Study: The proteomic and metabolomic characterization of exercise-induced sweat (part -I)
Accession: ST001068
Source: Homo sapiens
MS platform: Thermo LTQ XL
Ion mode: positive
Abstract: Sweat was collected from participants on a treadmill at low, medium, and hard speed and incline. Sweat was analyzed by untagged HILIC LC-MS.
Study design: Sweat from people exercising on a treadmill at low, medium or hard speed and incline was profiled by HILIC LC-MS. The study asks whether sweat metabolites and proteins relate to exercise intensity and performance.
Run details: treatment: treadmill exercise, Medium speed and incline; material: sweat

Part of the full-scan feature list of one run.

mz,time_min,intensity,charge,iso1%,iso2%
72.080,10.68,1.5e5,-,-,-
171.005,10.70,2.6e5,-,-,-
171.992,10.70,3.3e5,-,-,-
168.016,10.71,4.5e5,-,-,-
213.018,10.72,3.8e5,-,-,-
102.033,10.72,1.8e5,-,-,-
124.100,10.72,2.3e5,-,-,-
255.944,10.73,4.8e5,-,-,-
90.526,10.73,2.3e5,-,-,-
167.013,10.73,6.9e6,-,-,-
125.986,10.74,2.4e6,-,-,-
185.023,10.74,1.7e5,-,-,-
84.960,10.75,2.0e5,-,-,-
76.039,10.76,2.3e5,-,-,-
195.121,10.76,2.3e5,-,-,-
72.080,10.76,1.8e5,-,-,-
186.864,10.76,2.2e5,-,-,-
102.033,10.77,2.2e5,-,-,-
185.023,10.79,2.0e5,-,-,-
86.096,10.81,3.2e5,-,-,-
166.086,10.83,1.7e5,-,-,-
186.883,10.84,2.1e5,-,-,-
90.526,10.84,2.0e5,-,-,-
255.943,10.84,2.4e5,-,-,-
139.119,10.88,9.0e5,-,-,-
115.086,10.88,3.8e5,-,-,-
86.096,10.88,2.7e5,-,-,-
166.086,10.92,1.7e5,-,-,-
186.883,10.92,2.2e5,-,-,-
171.993,10.95,1.8e5,-,-,-
195.122,10.99,2.0e5,-,-,-
168.016,10.99,1.8e5,-,-,-
75.100,11.02,1.5e5,-,-,-
186.874,11.02,2.7e5,-,-,-
94.061,11.02,1.5e5,-,-,-
61.039,11.03,3.9e5,-,-,-
72.081,11.03,1.7e5,-,-,-
86.096,11.08,2.1e5,-,-,-
115.086,11.12,1.8e5,-,-,-
73.076,11.13,1.7e5,-,-,-
195.123,11.15,1.9e5,-,-,-
83.060,11.15,1.6e5,-,-,-
115.086,11.16,2.5e5,-,-,-
73.076,11.18,1.5e5,-,-,-
94.062,11.20,2.0e5,-,-,-
195.122,11.22,2.0e5,-,-,-
115.086,11.25,2.1e5,-,-,-
72.081,11.25,1.9e5,-,-,-
166.086,11.25,2.0e5,-,-,-
122.084,11.26,1.8e5,-,-,-
195.123,11.28,1.6e5,-,-,-
83.060,11.30,1.5e5,-,-,-
70.065,11.34,1.9e5,-,-,-
186.881,11.37,2.0e5,-,-,-
94.062,11.37,3.0e5,-,-,-
115.086,11.37,2.4e5,-,-,-
83.060,11.41,2.3e5,-,-,-
72.081,11.42,1.7e5,-,-,-
195.122,11.44,2.1e5,-,-,-
122.084,11.51,2.1e5,-,-,-
74.060,11.53,1.7e5,-,-,-
94.062,11.55,3.8e5,-,-,-
124.100,11.56,7.0e5,-,-,-
166.086,11.57,2.5e5,-,-,-
97.040,11.59,1.9e5,-,-,-
186.887,11.61,1.9e5,-,-,-
186.898,11.64,1.9e5,-,-,-
83.060,11.70,1.7e5,-,-,-
186.856,11.71,2.4e5,-,-,-
74.060,11.73,2.5e5,-,-,-
70.065,11.76,1.7e5,-,-,-
122.085,11.79,3.4e5,-,-,-
186.881,11.80,2.9e5,-,-,-
150.058,11.80,2.1e5,-,-,-
72.081,11.82,1.9e5,-,-,-
83.060,11.83,2.0e5,-,-,-
73.076,11.83,1.8e5,-,-,-
167.012,11.84,1.9e5,-,-,-
60.057,11.86,5.4e5,-,-,-
74.060,11.86,2.1e5,-,-,-
195.122,11.86,1.7e5,-,-,-
120.065,11.87,1.6e5,-,-,-
70.065,11.88,1.8e5,-,-,-
72.081,11.91,2.3e5,-,-,-
70.065,11.91,1.7e5,-,-,-
133.105,11.92,1.9e5,-,-,-
124.100,11.92,6.6e5,-,-,-
132.102,11.95,2.8e6,-,-,-
166.086,11.95,5.2e5,-,-,-
139.119,11.95,1.3e6,-,-,-
118.086,11.95,1.3e6,-,-,-
70.065,11.97,2.3e5,-,-,-
120.065,11.98,2.5e5,-,-,-
76.039,11.99,8.5e5,-,-,-
150.058,11.99,2.7e5,-,-,-
176.112,11.99,1.9e5,-,-,-
90.055,12.00,3.5e6,-,-,-
116.070,12.00,1.8e6,-,-,-
122.084,12.00,8.5e5,-,-,-
94.062,12.00,4.8e5,-,-,-
